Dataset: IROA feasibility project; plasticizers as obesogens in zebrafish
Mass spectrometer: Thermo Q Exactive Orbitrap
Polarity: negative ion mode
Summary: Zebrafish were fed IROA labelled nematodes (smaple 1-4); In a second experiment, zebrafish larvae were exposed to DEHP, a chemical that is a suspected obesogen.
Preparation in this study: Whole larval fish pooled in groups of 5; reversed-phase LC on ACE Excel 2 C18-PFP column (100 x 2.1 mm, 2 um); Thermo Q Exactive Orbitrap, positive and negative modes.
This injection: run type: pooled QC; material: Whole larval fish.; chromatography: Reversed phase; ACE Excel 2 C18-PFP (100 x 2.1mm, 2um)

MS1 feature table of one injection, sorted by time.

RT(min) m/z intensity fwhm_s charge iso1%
7.70 199.981 1.8e4 19 - -
7.70 137.047 1.6e4 6 - -
7.71 198.936 9.0e4 50 - -
7.71 262.128 2.3e4 2 - -
7.73 172.940 3.8e4 25 - -
7.73 218.946 6.8e4 30 - -
7.73 262.935 2.7e4 25 - -
7.74 96.960 4.8e4 66 - -
7.75 225.007 2.5e4 2 - -
7.75 102.949 1.9e4 49 - -
7.77 92.025 8.1e4 3 - -
7.77 240.928 2.9e4 41 - -
7.78 91.030 1.8e4 7 - -
7.79 131.071 3.5e4 4 - -
7.79 112.989 5.3e4 20 - -
7.79 90.998 1.7e4 9 - -
7.81 92.025 6.7e4 2 - -
7.84 271.068 1.5e4 2 - -
7.85 92.007 7.6e4 4 - -
7.86 159.066 5.6e4 7 - -
7.87 226.928 2.2e4 48 - -
7.87 112.979 1.5e4 3 - -
7.89 178.978 2.4e4 44 - -
7.89 214.103 2.4e4 2 - -
7.89 230.955 2.4e4 2 - -
7.89 242.097 1.8e4 2 - -
7.89 154.974 1.8e4 50 - -
7.89 172.868 1.5e4 3 - -
7.90 92.025 7.1e4 6 - -
7.90 95.025 4.2e4 9 - -
7.90 107.044 1.6e4 31 - -
7.93 137.024 2.0e4 3 - -
7.93 78.958 1.9e4 25 - -
7.93 130.965 1.8e4 49 - -
7.94 188.994 1.9e4 3 - -
7.95 164.957 6.5e4 50 - -
7.95 166.924 5.6e4 49 - -
7.97 359.098 1.5e4 3 - -
7.98 92.025 5.9e4 1 - -
7.98 180.900 1.8e4 48 - -
7.99 90.998 1.9e4 14 - -
7.99 112.979 1.5e4 2 - -
7.99 92.025 7.0e4 3 1 4
7.99 72.992 6.0e4 13 - -
8.01 95.025 3.8e4 16 - -
8.02 245.093 4.7e4 2 1 16
8.02 231.932 2.1e4 49 - -
8.04 227.132 3.2e4 2 1 25
8.05 112.979 1.6e4 3 - -
8.05 92.025 5.9e4 2 - -
8.08 92.025 6.8e4 2 - -
8.09 136.932 1.5e4 49 - -
8.09 168.989 6.3e4 4 - -
8.10 219.893 1.9e4 37 - -
8.10 212.979 5.0e4 4 - -
8.11 92.025 6.1e4 2 - -
8.11 104.954 6.0e4 50 - -
8.11 114.990 3.1e4 50 - -
8.11 166.022 1.6e4 13 - -
8.13 215.082 8.0e4 2 1 14
8.13 294.107 6.1e4 2 - -
8.13 225.116 4.2e4 2 - -
8.13 286.089 3.0e4 2 - -
8.13 356.077 1.7e4 2 - -
8.13 226.966 1.7e4 49 - -
8.14 98.024 3.8e4 5 - -
8.15 112.979 1.5e4 11 - -
8.16 146.939 1.1e5 50 - -
8.16 300.901 1.6e4 34 - -
8.17 128.959 1.9e4 50 - -
8.20 98.024 3.7e4 15 - -
8.20 99.019 3.2e4 21 - -
8.21 243.946 1.6e4 48 - -
8.21 95.025 2.8e4 18 - -
8.21 91.030 1.6e4 29 - -
8.23 92.928 1.6e4 39 - -
8.23 173.009 1.1e5 2 1 6
8.23 323.043 2.6e4 2 - -
8.23 399.078 2.6e4 2 1 23
8.24 391.032 2.4e4 2 - -
8.24 186.113 4.0e4 2 1 6
8.26 92.025 6.2e4 4 - -
8.26 83.036 1.6e4 49 - -
8.26 229.098 1.2e5 2 1 15
8.26 240.136 3.8e4 2 - -
8.26 232.117 1.8e4 2 - -
8.26 297.086 1.7e4 2 - -
8.27 440.888 1.9e4 47 - -
8.29 92.025 5.7e4 2 1 4
8.29 372.902 2.3e4 48 - -
8.30 258.915 1.7e4 49 - -
8.31 446.906 1.9e4 45 - -
8.31 113.018 1.5e4 22 - -
8.31 112.989 5.4e4 23 - -
8.32 176.960 3.8e4 50 - -
8.32 384.936 1.6e4 38 - -
8.33 229.139 2.1e4 2 - -
8.34 247.119 3.5e4 3 1 9
8.35 238.931 2.1e4 46 - -
8.37 248.960 9.2e4 49 - -
8.37 304.914 7.1e4 49 - -
8.37 90.981 1.5e4 49 - -
8.38 310.930 7.0e4 48 1 9
8.39 232.915 3.2e4 48 - -
8.39 229.098 3.1e4 2 1 19
8.39 170.943 2.6e4 49 - -
8.40 92.025 6.5e4 7 1 3
8.40 273.087 2.0e4 2 1 26
8.41 112.979 1.7e4 7 - -
8.41 111.008 1.5e4 3 - -
8.42 391.032 3.9e4 2 1 12
8.42 94.980 1.5e4 8 - -
8.43 287.104 2.6e4 2 1 21
8.44 378.919 4.3e4 47 - -
8.44 78.958 1.7e4 4 - -
8.44 178.949 5.8e4 50 - -
8.46 316.947 3.6e4 47 - -
8.46 112.989 5.2e4 3 - -
8.46 187.097 2.6e4 7 - -
8.46 176.952 2.0e4 49 - -
8.46 160.976 1.7e4 49 - -
8.47 305.096 3.2e4 2 1 20
8.48 129.976 5.8e4 49 - -
8.48 197.963 4.0e4 35 - -
8.48 146.966 3.0e4 16 - -
8.48 135.971 1.5e4 27 - -
8.49 92.025 5.7e4 11 1 5
8.49 119.947 4.0e4 34 - -
8.49 170.871 3.7e4 1 - -
8.49 172.868 3.0e4 1 - -
8.49 75.008 2.0e4 34 - -
8.49 171.067 1.6e4 19 - -
8.49 71.013 6.4e4 1 - -
8.49 164.836 4.6e4 1 - -
8.49 390.039 3.5e4 1 - -
8.49 312.023 2.4e4 1 - -
8.50 241.961 7.6e4 3 - -
8.50 292.037 5.3e4 3 - -
8.50 132.030 4.1e4 3 - -
8.50 736.211 1.1e5 2 - -
8.50 231.722 7.2e4 2 - -
8.50 158.215 5.5e4 1 - -
8.50 758.197 5.0e4 2 - -
8.50 330.059 4.2e4 1 - -
8.50 157.801 3.4e4 2 - -
8.50 764.202 2.2e4 2 - -
8.50 168.989 2.0e4 4 - -
8.51 503.122 7.4e4 2 - -
8.51 362.040 6.4e4 3 - -
8.51 72.008 1.8e4 2 - -
8.51 549.126 8.1e4 2 - -
8.51 215.010 5.1e4 449 - -
8.51 73.065 4.1e4 1 - -
8.51 531.115 3.5e4 3 - -
8.51 159.020 1.9e4 2 - -
8.51 149.047 1.4e4 17 - -
8.51 525.101 6.7e4 3 - -
8.51 159.006 5.7e4 3 - -
8.51 352.040 3.8e4 3 - -
8.51 70.029 1.9e4 2 - -
8.51 86.024 1.9e4 3 - -
8.52 257.934 6.3e4 3 - -
8.52 737.217 4.1e4 1 - -
8.52 317.038 5.5e4 3 - -
8.52 510.140 2.9e4 2 - -
8.52 123.020 2.6e4 1 - -
8.52 82.971 2.5e4 33 - -
8.52 384.022 1.3e5 4 1 11
8.52 312.024 2.8e4 2 - -
8.53 390.039 4.0e4 2 - -
8.53 452.010 3.4e4 1 - -
8.53 121.041 2.0e4 18 - -
8.53 306.007 2.0e4 1 - -
8.53 150.067 1.5e4 12 - -
8.53 164.836 5.2e4 1 - -
8.53 170.871 5.0e4 1 - -
8.53 170.834 3.4e4 1 - -
8.53 126.881 3.3e4 1 - -
8.53 172.868 3.1e4 1 - -
8.53 128.878 1.9e4 1 - -
8.53 172.830 1.7e4 1 - -
8.53 168.836 1.7e4 1 - -
8.53 123.056 1.5e4 15 - -
8.54 92.007 8.8e4 55 - -
8.54 72.992 2.7e4 6 - -
8.54 131.036 2.2e4 12 - -
8.54 121.052 1.9e4 5 - -
8.54 154.974 1.5e4 38 - -
8.54 166.062 1.5e4 16 - -
8.54 152.978 3.4e4 43 - -
8.54 84.990 3.1e4 59 - -
8.54 218.946 2.2e4 22 - -
8.54 90.979 1.7e4 31 - -
8.55 112.989 5.6e4 10 - -
8.55 361.224 3.5e4 2 1 24
8.55 121.030 6.4e4 19 - -
8.55 127.015 2.4e4 141 - -
8.55 78.958 1.7e4 3 - -
8.56 198.989 1.6e4 2 - -
8.56 178.978 1.6e4 31 - -
